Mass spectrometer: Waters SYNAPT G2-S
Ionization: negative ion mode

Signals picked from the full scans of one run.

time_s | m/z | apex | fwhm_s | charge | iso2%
33 | 272.958 | 2.0e5 | 6 | 1 | 26
33 | 158.978 | 5.3e4 | 5 | 1 | 13
33 | 288.935 | 2.4e4 | 6 | 1 | -
33 | 114.989 | 1.2e4 | 5 | 1 | 14
33 | 174.956 | 7.8e3 | 6 | - | -
35 | 164.935 | 2.3e4 | 5 | - | -
35 | 180.912 | 6.7e3 | 6 | - | -
37 | 112.985 | 1.3e4 | 4 | - | -
37 | 307.150 | 3.8e3 | 5 | - | -
39 | 124.007 | 2.3e4 | 4 | - | -
40 | 195.051 | 2.9e5 | 4 | 1 | 1
40 | 135.030 | 2.3e4 | 4 | - | -
40 | 177.040 | 1.5e4 | 4 | - | -
40 | 165.040 | 1.4e4 | 4 | - | -
40 | 191.056 | 1.0e4 | 3 | - | -
40 | 161.045 | 8.5e3 | 4 | - | -
40 | 451.108 | 6.4e3 | 4 | 1 | -
40 | 152.002 | 5.7e3 | 3 | - | -
40 | 152.986 | 4.7e3 | 3 | - | -
40 | 215.032 | 4.2e3 | 4 | - | -
40 | 300.038 | 3.6e3 | 5 | - | -
40 | 124.991 | 3.4e3 | 6 | - | -
41 | 377.083 | 1.8e5 | 4 | 1 | 27
41 | 179.056 | 4.6e4 | 4 | - | -
41 | 351.055 | 4.4e4 | 4 | 1 | 4
41 | 223.045 | 2.1e4 | 5 | - | -
41 | 341.107 | 1.9e4 | 4 | 1 | -
41 | 539.134 | 1.5e4 | 4 | 1 | 37
41 | 209.030 | 1.3e4 | 4 | - | -
41 | 701.184 | 9.0e3 | 4 | - | -
41 | 196.073 | 7.4e3 | 3 | - | -
41 | 205.035 | 6.0e3 | 3 | - | -
41 | 265.055 | 4.0e3 | 4 | 1 | -
41 | 131.035 | 3.7e3 | 4 | - | -
42 | 149.045 | 4.6e4 | 3 | - | -
43 | 191.019 | 1.9e5 | 5 | - | -
43 | 166.018 | 1.2e5 | 5 | 1 | 4
43 | 173.009 | 6.9e4 | 5 | 1 | -
43 | 133.014 | 3.3e4 | 4 | 1 | -
43 | 115.003 | 1.4e4 | 6 | - | -
43 | 154.999 | 1.3e4 | 5 | 1 | -
43 | 369.102 | 6.7e3 | 5 | 1 | -
43 | 117.019 | 5.4e3 | 5 | - | -
44 | 196.028 | 2.3e4 | 5 | 1 | -
44 | 149.009 | 2.2e4 | 5 | - | -
44 | 101.024 | 1.4e4 | 5 | 1 | -
44 | 124.007 | 1.1e4 | 6 | - | -
44 | 295.060 | 3.9e3 | 5 | - | -
44 | 281.026 | 3.7e3 | 5 | - | -
46 | 145.014 | 2.8e4 | 5 | 1 | -
46 | 224.023 | 1.3e4 | 6 | - | -
46 | 313.016 | 1.1e4 | 5 | 1 | -
46 | 159.030 | 6.7e3 | 5 | - | -
47 | 254.981 | 4.5e5 | 3 | 1 | 3
47 | 175.025 | 8.1e4 | 5 | 1 | -
47 | 187.072 | 1.6e4 | 4 | - | -
48 | 291.034 | 3.6e3 | 4 | - | -
49 | 405.026 | 4.0e4 | 6 | 1 | 3
49 | 420.999 | 9.4e3 | 6 | 1 | 9
49 | 442.980 | 6.2e3 | 5 | - | -
49 | 427.007 | 4.1e3 | 6 | - | -
50 | 191.020 | 1.6e6 | 4 | 1 | 1
50 | 111.009 | 7.3e5 | 4 | 1 | -
50 | 129.019 | 4.0e4 | 13 | 1 | 1
50 | 435.955 | 1.0e4 | 4 | 1 | 5
50 | 130.998 | 8.9e3 | 5 | 1 | -
50 | 383.044 | 5.5e3 | 5 | 1 | -
51 | 147.030 | 9.7e3 | 9 | 1 | -
52 | 243.061 | 5.0e3 | 6 | - | -
53 | 173.986 | 8.0e4 | 3 | - | -
53 | 167.021 | 5.6e4 | 4 | - | -
53 | 327.071 | 3.7e3 | 6 | - | -
54 | 203.997 | 1.6e4 | 5 | - | -
54 | 467.087 | 1.4e4 | 6 | 1 | 11
55 | 293.032 | 2.3e4 | 5 | - | -
55 | 351.055 | 1.5e4 | 6 | 1 | 4
55 | 424.046 | 7.4e3 | 7 | 1 | 15
57 | 249.007 | 9.3e3 | 4 | - | -
57 | 428.041 | 6.9e3 | 6 | 1 | -
58 | 387.015 | 5.0e3 | 6 | 1 | -
59 | 369.005 | 7.0e3 | 3 | 1 | -
59 | 281.027 | 5.0e3 | 3 | - | -
59 | 287.040 | 4.0e3 | 4 | 1 | -
61 | 159.030 | 6.4e4 | 4 | 1 | 1
61 | 115.040 | 1.9e4 | 4 | 1 | -
61 | 220.975 | 7.8e3 | 3 | - | -
61 | 419.116 | 3.8e3 | 5 | 1 | -
61 | 144.066 | 3.5e3 | 4 | - | -
62 | 188.056 | 3.2e4 | 3 | 1 | -
62 | 249.006 | 1.5e4 | 4 | - | -
62 | 128.035 | 9.1e3 | 4 | 1 | -
62 | 170.045 | 5.4e3 | 4 | - | -
62 | 455.082 | 3.9e3 | 5 | 1 | -
63 | 281.027 | 9.4e3 | 3 | 1 | -
65 | 222.991 | 9.8e4 | 5 | - | -
66 | 260.022 | 7.2e4 | 5 | 1 | 4
66 | 269.124 | 2.5e4 | 4 | - | -
66 | 157.014 | 1.9e4 | 5 | 1 | -
66 | 175.024 | 1.5e4 | 5 | 1 | -
66 | 282.004 | 7.0e3 | 5 | - | -
66 | 330.081 | 4.8e3 | 4 | - | -
68 | 205.035 | 1.3e4 | 5 | 1 | -
68 | 117.019 | 5.9e3 | 5 | - | -
68 | 581.167 | 3.9e3 | 6 | 1 | -
68 | 125.024 | 3.8e3 | 7 | - | -
69 | 147.030 | 2.1e4 | 8 | 1 | 2
70 | 263.022 | 2.7e4 | 4 | 1 | -
70 | 145.014 | 4.6e3 | 7 | 1 | -
71 | 303.028 | 1.9e4 | 4 | 1 | -
71 | 179.046 | 3.4e3 | 3 | - | -
73 | 524.107 | 7.6e3 | 4 | 1 | 12
73 | 267.107 | 5.0e3 | 4 | - | -
74 | 265.118 | 6.0e4 | 4 | 1 | -
74 | 359.071 | 3.7e3 | 3 | - | -
75 | 389.106 | 7.8e3 | 4 | - | -
76 | 279.994 | 1.6e5 | 4 | 1 | 6
76 | 200.002 | 1.3e4 | 6 | - | -
76 | 227.067 | 6.5e3 | 3 | - | -
76 | 281.026 | 4.6e3 | 6 | - | -
76 | 475.989 | 3.4e3 | 4 | - | -
77 | 424.035 | 3.1e4 | 4 | 1 | 8
79 | 161.045 | 4.8e4 | 5 | 1 | -
79 | 324.071 | 4.0e4 | 5 | 1 | 3
79 | 143.035 | 6.0e3 | 5 | 1 | -
79 | 344.038 | 4.9e3 | 5 | - | -
81 | 328.044 | 3.3e4 | 4 | 1 | -
81 | 267.072 | 8.6e3 | 4 | - | -
81 | 258.991 | 5.3e3 | 5 | 1 | -
82 | 188.002 | 5.8e4 | 3 | 1 | 3
82 | 186.077 | 3.4e3 | 7 | 1 | -
83 | 174.077 | 5.4e3 | 4 | - | -
84 | 204.981 | 4.8e5 | 3 | 1 | 3
84 | 125.024 | 3.6e4 | 4 | 1 | -
84 | 432.948 | 9.1e3 | 3 | 1 | -
85 | 234.991 | 3.5e3 | 4 | - | -
86 | 319.065 | 7.4e4 | 4 | 1 | 2
86 | 358.076 | 7.8e3 | 4 | 1 | -
86 | 424.035 | 4.4e3 | 5 | 1 | 10
87 | 215.103 | 5.4e4 | 5 | 1 | -
87 | 182.046 | 1.7e4 | 5 | - | -
87 | 138.056 | 8.9e3 | 5 | - | -
87 | 173.093 | 6.5e3 | 5 | - | -
88 | 205.035 | 7.7e3 | 5 | 1 | -
88 | 413.106 | 6.6e3 | 5 | 1 | -
88 | 263.022 | 3.7e3 | 4 | - | -
90 | 194.049 | 1.0e4 | 4 | 1 | -
90 | 237.091 | 6.0e3 | 4 | - | -
90 | 216.087 | 5.7e3 | 7 | 1 | -
91 | 174.077 | 4.9e3 | 5 | - | -
92 | 329.086 | 8.9e3 | 4 | 1 | -
93 | 230.114 | 2.2e4 | 3 | - | -
93 | 463.106 | 1.2e4 | 4 | - | -
93 | 187.109 | 6.9e3 | 3 | - | -
93 | 297.117 | 4.1e3 | 3 | - | -
93 | 213.088 | 3.8e3 | 5 | - | -
94 | 142.051 | 6.1e3 | 4 | 1 | -
94 | 125.024 | 6.0e3 | 5 | - | -
95 | 204.981 | 5.7e4 | 5 | 1 | 4
95 | 218.997 | 2.0e4 | 3 | - | -
95 | 268.049 | 8.3e3 | 3 | - | -
95 | 238.021 | 4.2e3 | 6 | - | -
96 | 258.991 | 1.6e4 | 8 | 1 | 6
96 | 338.090 | 4.4e3 | 3 | - | -
96 | 470.091 | 3.4e3 | 5 | 1 | -
97 | 283.067 | 5.5e4 | 3 | - | -
97 | 325.106 | 1.2e4 | 3 | - | -
97 | 252.054 | 5.6e3 | 6 | - | -
97 | 211.037 | 5.6e3 | 3 | - | -
97 | 315.071 | 4.9e3 | 6 | - | -
98 | 202.072 | 5.8e4 | 5 | - | -
98 | 336.071 | 1.9e4 | 4 | 1 | -
98 | 263.022 | 5.5e3 | 5 | - | -
98 | 258.007 | 4.8e3 | 4 | - | -
98 | 265.092 | 4.5e3 | 5 | - | -
98 | 372.040 | 3.8e3 | 4 | - | -
98 | 267.073 | 3.6e3 | 9 | - | -
99 | 147.066 | 1.3e4 | 6 | - | -
99 | 206.049 | 8.3e3 | 6 | - | -
101 | 215.103 | 7.5e4 | 4 | - | -
101 | 173.093 | 1.0e4 | 6 | - | -
101 | 111.009 | 8.3e3 | 14 | 1 | -
101 | 263.076 | 6.8e3 | 17 | 1 | -
101 | 205.035 | 6.5e3 | 5 | - | -
101 | 281.123 | 5.8e3 | 6 | - | -
101 | 264.054 | 5.4e3 | 10 | 1 | -
101 | 270.109 | 5.0e3 | 4 | - | -
101 | 347.096 | 3.6e3 | 5 | - | -
102 | 283.140 | 1.6e4 | 5 | - | -
102 | 188.092 | 1.2e4 | 7 | - | -
102 | 137.024 | 8.5e3 | 5 | - | -
102 | 299.075 | 6.5e3 | 3 | - | -
102 | 309.116 | 6.1e3 | 6 | - | -
102 | 296.099 | 5.4e3 | 7 | - | -
102 | 338.087 | 4.6e3 | 6 | - | -
102 | 301.091 | 3.8e3 | 5 | - | -
102 | 549.106 | 3.7e3 | 3 | - | -
103 | 203.002 | 2.3e4 | 4 | 1 | -
103 | 227.997 | 2.2e4 | 4 | - | -
103 | 411.106 | 1.4e4 | 6 | - | -
103 | 331.065 | 8.3e3 | 4 | - | -
103 | 419.117 | 4.5e3 | 4 | 1 | -
103 | 293.087 | 3.5e3 | 4 | - | -
104 | 365.133 | 1.0e4 | 3 | - | -
104 | 330.129 | 8.6e3 | 5 | - | -
104 | 173.045 | 5.3e3 | 4 | - | -
104 | 142.051 | 5.3e3 | 3 | - | -
104 | 471.160 | 4.7e3 | 4 | - | -
104 | 252.087 | 3.5e3 | 4 | - | -
105 | 301.055 | 8.0e5 | 3 | 1 | -
105 | 113.024 | 4.6e4 | 3 | - | -
105 | 175.024 | 2.1e4 | 4 | 1 | -
105 | 477.121 | 2.0e4 | 3 | - | -
105 | 235.082 | 1.5e4 | 3 | - | -
105 | 232.975 | 1.3e4 | 5 | - | -
105 | 246.991 | 1.1e4 | 5 | - | -
105 | 305.080 | 9.0e3 | 3 | - | -
105 | 249.061 | 6.4e3 | 4 | - | -
105 | 386.118 | 6.4e3 | 3 | - | -
105 | 125.024 | 6.3e3 | 3 | - | -
105 | 277.082 | 6.1e3 | 6 | - | -
105 | 294.064 | 3.6e3 | 5 | - | -
105 | 334.102 | 3.4e3 | 3 | - | -
106 | 380.060 | 2.7e5 | 4 | 1 | 2
106 | 507.131 | 2.0e5 | 5 | - | -
106 | 263.022 | 9.0e4 | 4 | 1 | -
106 | 229.119 | 3.1e4 | 4 | - | -
106 | 402.042 | 6.5e3 | 3 | - | -
106 | 509.135 | 6.4e3 | 3 | - | -
106 | 204.030 | 6.2e3 | 4 | - | -
106 | 343.065 | 5.4e3 | 4 | - | -
106 | 230.996 | 4.8e3 | 6 | - | -
106 | 187.109 | 3.5e3 | 4 | - | -
107 | 259.129 | 1.7e4 | 4 | - | -
107 | 183.030 | 1.4e4 | 4 | - | -
107 | 220.975 | 1.1e4 | 4 | - | -
107 | 413.106 | 6.6e3 | 4 | - | -
107 | 466.056 | 5.1e3 | 3 | - | -
107 | 167.035 | 4.9e3 | 6 | - | -
107 | 139.040 | 4.5e3 | 7 | - | -
107 | 317.134 | 3.7e3 | 4 | - | -
108 | 295.129 | 9.5e4 | 3 | 1 | -
108 | 315.070 | 7.0e4 | 7 | 1 | 3
108 | 161.045 | 5.6e4 | 3 | - | -
108 | 248.005 | 2.8e4 | 3 | 1 | -
108 | 144.066 | 1.9e4 | 3 | - | -
108 | 401.106 | 1.5e4 | 4 | - | -
108 | 287.124 | 1.3e4 | 4 | - | -
108 | 220.064 | 1.3e4 | 3 | - | -
108 | 509.098 | 9.1e3 | 3 | - | -
108 | 101.024 | 8.1e3 | 4 | - | -
108 | 337.026 | 8.0e3 | 4 | - | -
108 | 449.090 | 6.6e3 | 4 | 1 | -
108 | 329.085 | 6.4e3 | 4 | - | -
108 | 409.078 | 4.7e3 | 5 | - | -
108 | 208.958 | 4.4e3 | 3 | - | -
108 | 329.050 | 3.8e3 | 6 | - | -
108 | 178.984 | 3.5e3 | 6 | - | -
109 | 357.081 | 1.3e5 | 4 | - | -
109 | 274.002 | 2.6e4 | 5 | - | -
109 | 214.072 | 2.4e4 | 7 | - | -
109 | 206.996 | 1.3e4 | 5 | - | -
109 | 199.007 | 9.4e3 | 4 | - | -
109 | 395.063 | 5.7e3 | 4 | - | -
109 | 179.035 | 5.1e3 | 7 | - | -
109 | 277.037 | 3.8e3 | 4 | - | -
110 | 218.103 | 1.8e5 | 4 | - | -
110 | 239.997 | 6.1e4 | 4 | - | -
110 | 279.994 | 3.7e4 | 6 | - | -
110 | 279.107 | 7.9e3 | 5 | - | -
110 | 200.002 | 5.5e3 | 6 | - | -
110 | 258.043 | 5.2e3 | 8 | - | -
110 | 277.001 | 4.8e3 | 6 | - | -
110 | 274.092 | 4.4e3 | 4 | - | -
110 | 131.035 | 3.9e3 | 6 | - | -
110 | 165.032 | 3.6e3 | 4 | - | -
110 | 373.076 | 3.4e3 | 5 | - | -
112 | 232.975 | 5.4e4 | 5 | 1 | 4
112 | 216.981 | 2.9e4 | 5 | - | -
112 | 208.064 | 1.4e4 | 4 | - | -
112 | 128.035 | 1.4e4 | 5 | - | -
112 | 153.019 | 1.2e4 | 6 | - | -
112 | 176.037 | 1.0e4 | 4 | - | -
112 | 242.012 | 8.1e3 | 4 | - | -
112 | 218.996 | 8.0e3 | 5 | - | -
112 | 381.011 | 7.4e3 | 9 | 1 | -
112 | 271.129 | 7.3e3 | 8 | - | -
112 | 265.085 | 6.0e3 | 5 | - | -
112 | 137.024 | 5.9e3 | 5 | - | -
112 | 194.046 | 5.9e3 | 5 | - | -
112 | 277.118 | 4.9e3 | 5 | - | -
112 | 359.096 | 4.0e3 | 7 | - | -
112 | 227.997 | 3.9e3 | 4 | - | -
112 | 197.045 | 3.5e3 | 5 | - | -
112 | 366.079 | 3.4e3 | 6 | - | -
113 | 233.012 | 4.7e4 | 6 | 1 | 4
113 | 303.071 | 2.9e4 | 5 | 1 | -
113 | 328.066 | 1.7e4 | 5 | - | -
113 | 365.016 | 1.0e4 | 9 | 1 | -
113 | 305.032 | 6.5e3 | 6 | 1 | -
113 | 355.149 | 4.4e3 | 3 | - | -
113 | 245.012 | 3.9e3 | 4 | - | -
113 | 153.055 | 3.5e3 | 7 | - | -
114 | 261.007 | 5.5e5 | 4 | 1 | 3
114 | 217.017 | 3.7e5 | 3 | 1 | 3
114 | 246.991 | 2.9e5 | 4 | 1 | 3
114 | 160.040 | 6.8e4 | 3 | - | -
114 | 204.030 | 6.5e4 | 3 | - | -
114 | 167.035 | 3.9e4 | 4 | 1 | -
114 | 308.079 | 2.7e4 | 3 | - | -
114 | 137.061 | 2.0e4 | 3 | - | -
114 | 203.001 | 9.3e3 | 6 | - | -
114 | 152.011 | 8.4e3 | 7 | - | -
114 | 123.045 | 6.1e3 | 5 | - | -
114 | 282.988 | 5.7e3 | 6 | - | -
114 | 544.999 | 4.6e3 | 3 | - | -
114 | 278.069 | 3.4e3 | 8 | - | -
115 | 272.059 | 3.6e4 | 3 | - | -
115 | 276.054 | 6.4e3 | 3 | - | -
115 | 415.086 | 4.7e3 | 5 | - | -
115 | 407.062 | 4.1e3 | 5 | - | -
115 | 227.103 | 4.0e3 | 6 | - | -
116 | 230.996 | 1.6e6 | 3 | 1 | 3
116 | 151.040 | 8.9e4 | 3 | 1 | -
116 | 409.078 | 2.6e4 | 3 | - | -
116 | 369.081 | 5.7e3 | 6 | - | -
116 | 274.038 | 4.8e3 | 4 | - | -
116 | 514.990 | 4.5e3 | 3 | - | -
117 | 258.991 | 4.1e4 | 4 | 1 | 3
117 | 285.059 | 1.5e4 | 5 | - | -
117 | 323.133 | 1.4e4 | 3 | - | -
117 | 484.979 | 1.2e4 | 3 | - | -
117 | 302.033 | 9.7e3 | 4 | - | -
117 | 345.038 | 9.3e3 | 4 | - | -
117 | 187.007 | 6.1e3 | 4 | - | -
117 | 179.035 | 5.5e3 | 4 | - | -
117 | 308.116 | 5.1e3 | 4 | - | -
117 | 293.076 | 5.0e3 | 3 | - | -
117 | 107.050 | 5.0e3 | 4 | - | -
117 | 284.124 | 4.2e3 | 5 | - | -
117 | 275.023 | 4.0e3 | 4 | - | -
117 | 270.007 | 3.9e3 | 6 | - | -
118 | 204.981 | 2.1e5 | 5 | 1 | 3
118 | 181.050 | 4.2e4 | 3 | 1 | -
118 | 238.075 | 2.4e4 | 3 | - | -
118 | 371.096 | 2.1e4 | 6 | - | -
118 | 125.024 | 1.6e4 | 5 | 1 | -
118 | 315.071 | 9.8e3 | 3 | - | -
118 | 609.141 | 7.2e3 | 3 | - | -
118 | 455.065 | 4.6e3 | 4 | - | -
119 | 286.002 | 3.6e4 | 4 | 1 | -
119 | 216.981 | 2.2e4 | 4 | - | -
119 | 382.055 | 9.7e3 | 6 | 1 | -
119 | 399.091 | 9.4e3 | 3 | - | -
119 | 304.049 | 8.7e3 | 5 | - | -
119 | 163.040 | 7.6e3 | 3 | - | -
119 | 228.033 | 6.3e3 | 3 | - | -
119 | 355.065 | 5.5e3 | 9 | 1 | -
119 | 203.997 | 4.4e3 | 3 | - | -
119 | 135.045 | 4.3e3 | 3 | - | -
119 | 333.118 | 3.5e3 | 5 | - | -
119 | 419.189 | 3.4e3 | 3 | - | -
119 | 193.035 | 3.4e3 | 4 | - | -
120 | 433.111 | 3.1e4 | 4 | 1 | -
120 | 414.138 | 1.6e4 | 7 | - | -
120 | 372.092 | 1.6e4 | 5 | - | -
120 | 306.101 | 6.6e3 | 6 | - | -
120 | 335.133 | 5.0e3 | 6 | - | -
120 | 152.035 | 4.2e3 | 5 | - | -
120 | 403.195 | 4.1e3 | 4 | - | -
120 | 175.097 | 3.9e3 | 5 | - | -
120 | 149.027 | 3.8e3 | 5 | - | -
121 | 279.101 | 4.8e4 | 4 | - | -
121 | 144.045 | 2.6e4 | 4 | - | -
121 | 326.087 | 1.2e4 | 5 | - | -
121 | 223.062 | 6.2e3 | 6 | - | -
121 | 303.017 | 6.1e3 | 5 | - | -
123 | 188.986 | 1.2e6 | 5 | 1 | 3
123 | 109.029 | 1.2e5 | 5 | 1 | -
123 | 222.077 | 6.5e3 | 5 | - | -
123 | 156.066 | 5.6e3 | 6 | - | -
123 | 442.969 | 4.9e3 | 5 | - | -
124 | 285.060 | 2.9e4 | 5 | 1 | -
124 | 278.106 | 8.1e3 | 5 | - | -
124 | 329.086 | 5.5e3 | 4 | - | -
124 | 457.179 | 5.3e3 | 5 | - | -
124 | 190.054 | 4.0e3 | 3 | - | -
125 | 336.071 | 2.8e5 | 3 | - | -
125 | 247.027 | 1.1e5 | 4 | 1 | 3
125 | 160.040 | 5.4e4 | 4 | 1 | -
125 | 175.024 | 2.8e4 | 4 | 1 | 4
125 | 242.048 | 1.8e4 | 3 | - | -
125 | 113.024 | 1.7e4 | 4 | 1 | -
125 | 167.071 | 9.8e3 | 4 | - | -
125 | 358.052 | 8.5e3 | 3 | - | -
125 | 212.002 | 6.0e3 | 4 | - | -
125 | 350.126 | 5.8e3 | 4 | - | -
125 | 365.143 | 3.6e3 | 3 | - | -
126 | 242.996 | 5.8e4 | 4 | 1 | 3
126 | 204.981 | 5.4e4 | 4 | 1 | -
126 | 261.006 | 5.2e4 | 5 | - | -
